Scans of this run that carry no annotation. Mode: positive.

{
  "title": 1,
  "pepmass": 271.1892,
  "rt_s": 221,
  "mz": [121.103, 227.142, 253.108, 254.254, 256.262, 271.191],
  "abundance": [0.13, 0.12, 0.11, 0.17, 0.17, 1.00]
}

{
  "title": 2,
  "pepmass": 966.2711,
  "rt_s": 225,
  "mz": [86.096, 120.082, 136.078, 147.080, 158.092, 219.152, 223.107, 229.117, 248.127, 270.143, 398.201, 416.215, 440.213, 684.336],
  "abundance": [0.38, 1.00, 0.56, 0.65, 0.17, 0.33, 0.20, 0.20, 0.44, 0.24, 0.20, 0.75, 0.25, 0.18]
}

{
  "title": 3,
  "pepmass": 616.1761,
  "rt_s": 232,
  "mz": [314.120, 383.337, 478.194, 480.217, 491.453, 496.162, 498.148, 506.299, 555.153, 555.183, 557.164, 558.165, 614.196, 616.177],
  "abundance": [0.03, 0.04, 0.03, 0.08, 0.04, 0.04, 0.09, 0.04, 0.04, 0.04, 0.20, 0.14, 0.08, 1.00]
}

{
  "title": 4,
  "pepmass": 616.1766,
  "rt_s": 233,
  "mz": [484.130, 496.154, 497.134, 498.149, 499.158, 555.169, 557.164, 558.166, 559.163, 599.259, 614.180, 616.177],
  "abundance": [0.01, 0.01, 0.01, 0.07, 0.02, 0.01, 0.14, 0.06, 0.01, 0.01, 0.07, 1.00]
}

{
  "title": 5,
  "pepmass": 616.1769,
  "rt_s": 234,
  "mz": [496.150, 497.147, 498.150, 499.155, 555.168, 556.171, 557.164, 558.167, 559.168, 614.182, 616.178],
  "abundance": [0.01, 0.01, 0.06, 0.03, 0.01, 0.01, 0.15, 0.05, 0.01, 0.06, 1.00]
}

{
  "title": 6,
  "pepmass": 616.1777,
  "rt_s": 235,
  "mz": [497.146, 498.150, 499.152, 555.167, 556.166, 557.164, 558.169, 559.171, 614.182, 616.178],
  "abundance": [0.01, 0.06, 0.03, 0.01, 0.01, 0.18, 0.06, 0.01, 0.07, 1.00]
}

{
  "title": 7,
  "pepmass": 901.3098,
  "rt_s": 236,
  "mz": [557.163, 558.171, 614.176, 615.187, 616.176, 617.181, 618.181],
  "abundance": [0.04, 0.03, 0.10, 0.05, 1.00, 0.33, 0.05]
}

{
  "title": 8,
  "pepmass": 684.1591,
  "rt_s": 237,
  "mz": [147.080, 229.088, 401.327, 521.118, 562.835, 593.168, 595.160, 638.167, 654.163, 656.167, 657.176, 658.175, 661.271, 676.615],
  "abundance": [0.09, 0.10, 0.08, 0.15, 0.09, 0.09, 0.11, 0.13, 0.11, 1.00, 0.78, 0.18, 0.13, 0.11]
}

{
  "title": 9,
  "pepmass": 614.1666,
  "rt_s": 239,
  "mz": [442.888, 483.127, 497.143, 498.149, 499.154, 555.176, 556.184, 557.164, 558.165, 559.170, 570.156, 572.158, 573.157, 592.306],
  "abundance": [0.02, 0.03, 0.04, 0.32, 0.12, 0.11, 0.04, 1.00, 0.34, 0.06, 0.02, 0.08, 0.03, 0.03]
}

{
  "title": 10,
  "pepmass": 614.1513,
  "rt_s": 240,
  "mz": [476.177, 496.151, 497.141, 498.151, 499.153, 543.148, 555.174, 556.171, 557.163, 558.164, 559.176, 572.144, 599.243, 612.172],
  "abundance": [0.06, 0.03, 0.05, 0.41, 0.12, 0.03, 0.05, 0.05, 1.00, 0.27, 0.03, 0.07, 0.03, 0.03]
}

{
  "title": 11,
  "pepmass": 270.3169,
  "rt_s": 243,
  "mz": [149.017, 151.958, 175.152, 177.164, 186.220, 224.898, 246.993, 270.319],
  "abundance": [0.10, 0.08, 0.05, 0.09, 0.14, 0.08, 0.08, 1.00]
}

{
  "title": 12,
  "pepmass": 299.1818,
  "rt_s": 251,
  "mz": [97.100, 130.065, 194.866, 225.905, 245.893, 253.180, 255.117, 275.910],
  "abundance": [0.50, 0.59, 0.85, 1.00, 0.68, 0.71, 0.97, 0.79]
}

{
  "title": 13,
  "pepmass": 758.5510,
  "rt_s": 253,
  "mz": [120.083, 158.142, 161.093, 183.112, 184.075, 187.129, 200.108, 270.160, 633.944, 638.930, 651.182, 654.358, 722.405, 739.047],
  "abundance": [0.05, 0.05, 0.05, 0.04, 1.00, 0.05, 0.06, 0.04, 0.04, 0.05, 0.06, 0.07, 0.05, 0.05]
}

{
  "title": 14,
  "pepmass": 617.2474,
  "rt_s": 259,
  "mz": [186.968, 425.833, 476.185, 498.157, 540.005, 557.169, 558.029, 558.167, 572.147, 584.253, 599.250, 600.243, 614.170, 615.160],
  "abundance": [0.53, 0.38, 0.41, 0.64, 0.66, 1.00, 0.42, 0.45, 0.47, 0.46, 0.52, 0.39, 0.49, 0.45]
}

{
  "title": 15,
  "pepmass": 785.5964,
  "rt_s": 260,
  "mz": [86.098, 162.909, 184.076, 216.133, 284.815, 379.013, 467.796, 544.312, 586.229, 612.335, 615.070, 620.166, 782.789, 783.583],
  "abundance": [0.07, 0.08, 1.00, 0.08, 0.08, 0.09, 0.08, 0.08, 0.08, 0.07, 0.09, 0.10, 0.09, 0.10]
}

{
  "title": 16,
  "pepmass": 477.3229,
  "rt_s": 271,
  "mz": [128.066, 134.028, 155.073, 161.097, 285.155, 287.211, 288.198, 341.256, 405.878, 425.344, 434.377, 445.938, 464.212, 477.323],
  "abundance": [0.09, 0.12, 0.09, 0.12, 0.10, 0.12, 0.10, 0.09, 0.10, 0.15, 0.11, 0.09, 0.09, 1.00]
}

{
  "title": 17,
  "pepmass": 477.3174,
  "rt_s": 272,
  "mz": [157.087, 190.969, 198.060, 279.092, 290.180, 312.042, 330.410, 351.164, 374.937, 375.115, 395.173, 456.330, 459.300, 477.315],
  "abundance": [0.08, 0.08, 0.09, 0.12, 0.16, 0.10, 0.09, 0.08, 0.08, 0.08, 0.14, 0.09, 0.08, 1.00]
}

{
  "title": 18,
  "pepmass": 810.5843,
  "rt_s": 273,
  "mz": [143.082, 184.076, 195.114, 261.767, 294.171, 328.190, 460.487, 533.326, 662.018, 707.177, 771.865, 801.642, 803.466, 807.568],
  "abundance": [0.06, 1.00, 0.07, 0.06, 0.06, 0.08, 0.08, 0.09, 0.07, 0.06, 0.08, 0.07, 0.12, 0.12]
}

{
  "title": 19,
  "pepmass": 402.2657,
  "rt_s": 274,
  "mz": [172.115, 179.039, 214.841, 215.108, 262.072, 287.187, 288.194, 289.205, 342.957, 356.258, 357.280, 365.292, 379.996, 402.265],
  "abundance": [0.04, 0.04, 0.04, 0.06, 0.05, 0.06, 0.09, 0.04, 0.04, 0.28, 0.07, 0.06, 0.05, 1.00]
}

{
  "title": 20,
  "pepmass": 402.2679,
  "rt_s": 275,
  "mz": [171.120, 208.920, 225.089, 272.160, 283.270, 288.170, 288.202, 295.365, 335.856, 339.170, 343.728, 356.264, 378.004, 402.266],
  "abundance": [0.13, 0.11, 0.13, 0.11, 0.11, 0.16, 0.11, 0.19, 0.11, 0.12, 0.11, 0.12, 0.11, 1.00]
}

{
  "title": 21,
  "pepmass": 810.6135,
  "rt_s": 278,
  "mz": [184.075, 185.080, 228.134, 256.139, 296.143, 300.064, 589.923, 624.499, 747.492, 760.471, 789.964, 806.568, 807.575, 808.589],
  "abundance": [1.00, 0.09, 0.03, 0.04, 0.03, 0.03, 0.03, 0.04, 0.05, 0.04, 0.03, 0.03, 0.06, 0.11]
}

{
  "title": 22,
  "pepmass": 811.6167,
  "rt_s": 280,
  "mz": [120.084, 184.077, 185.081, 204.098, 272.129, 327.147, 340.169, 490.315, 602.325, 703.133, 740.173, 808.359, 808.584, 809.585],
  "abundance": [0.04, 1.00, 0.06, 0.03, 0.03, 0.05, 0.03, 0.04, 0.03, 0.03, 0.03, 0.04, 0.03, 0.09]
}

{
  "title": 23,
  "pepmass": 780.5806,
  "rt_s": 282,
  "mz": [93.033, 125.005, 146.988, 184.075, 309.207, 357.175, 420.912, 455.287, 615.515, 656.944, 710.011, 721.474, 722.471, 759.599],
  "abundance": [0.03, 0.04, 0.03, 1.00, 0.04, 0.03, 0.03, 0.03, 0.04, 0.03, 0.03, 0.08, 0.07, 0.06]
}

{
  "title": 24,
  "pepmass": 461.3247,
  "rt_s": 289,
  "mz": [119.087, 121.103, 165.096, 241.190, 310.110, 330.215, 346.255, 363.319, 369.297, 399.170, 415.326, 423.232, 459.312, 461.330],
  "abundance": [0.11, 0.11, 0.12, 0.12, 0.12, 0.11, 0.11, 0.11, 0.12, 0.14, 0.11, 0.12, 0.46, 1.00]
}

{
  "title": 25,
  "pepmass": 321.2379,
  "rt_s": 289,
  "mz": [161.137, 220.213, 269.863, 319.233, 319.283],
  "abundance": [0.44, 0.24, 0.52, 1.00, 0.37]
}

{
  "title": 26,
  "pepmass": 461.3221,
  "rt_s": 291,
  "mz": [173.135, 187.014, 211.153, 265.082, 331.232, 387.341, 393.319, 400.326, 421.103, 427.328, 443.325, 445.342, 459.310, 461.324],
  "abundance": [0.09, 0.10, 0.10, 0.10, 0.11, 0.09, 0.11, 0.12, 0.10, 0.21, 0.15, 0.15, 0.40, 1.00]
}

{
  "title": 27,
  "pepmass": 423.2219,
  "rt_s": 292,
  "mz": [129.073, 144.043, 228.048, 288.107, 289.123, 290.145, 322.151, 331.120, 331.169, 332.172, 395.224, 399.246, 407.361, 423.219],
  "abundance": [0.04, 0.04, 0.05, 0.05, 0.08, 0.04, 0.06, 0.04, 0.12, 0.07, 0.08, 0.05, 0.04, 1.00]
}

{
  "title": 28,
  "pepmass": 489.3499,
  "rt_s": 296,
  "mz": [174.999, 198.033, 257.822, 294.095, 298.255, 359.302, 415.293, 446.471, 455.356, 471.337, 473.347, 486.333, 487.267, 487.340],
  "abundance": [0.06, 0.05, 0.06, 0.05, 0.06, 0.08, 0.06, 0.07, 0.11, 0.13, 0.08, 0.19, 0.08, 1.00]
}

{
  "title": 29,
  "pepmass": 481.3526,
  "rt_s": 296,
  "mz": [123.116, 135.116, 138.102, 233.034, 273.270, 277.223, 287.135, 329.249, 331.269, 339.248, 429.334, 449.357, 479.337, 481.351],
  "abundance": [0.10, 0.10, 0.08, 0.08, 0.09, 0.11, 0.13, 0.12, 0.10, 0.16, 0.20, 0.10, 0.17, 1.00]
}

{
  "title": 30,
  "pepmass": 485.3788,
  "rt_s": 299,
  "mz": [149.133, 259.248, 263.234, 277.215, 291.231, 307.269, 347.261, 413.339, 429.339, 431.356, 449.371, 465.359, 467.382, 471.349],
  "abundance": [0.48, 0.46, 0.48, 0.56, 0.84, 0.45, 0.52, 0.52, 0.65, 1.00, 0.61, 0.49, 0.64, 0.59]
}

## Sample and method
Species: Homo sapiens
Mass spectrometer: maXis
Preparation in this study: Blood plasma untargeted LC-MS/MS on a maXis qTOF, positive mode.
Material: blood plasma
Time: 480 min after dosing
Treatment: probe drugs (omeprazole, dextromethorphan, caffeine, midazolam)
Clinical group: before antibiotics
Method: LC-MS/MS positive mode maXis
Study: INN - Drug Metabolism Blood
Tags: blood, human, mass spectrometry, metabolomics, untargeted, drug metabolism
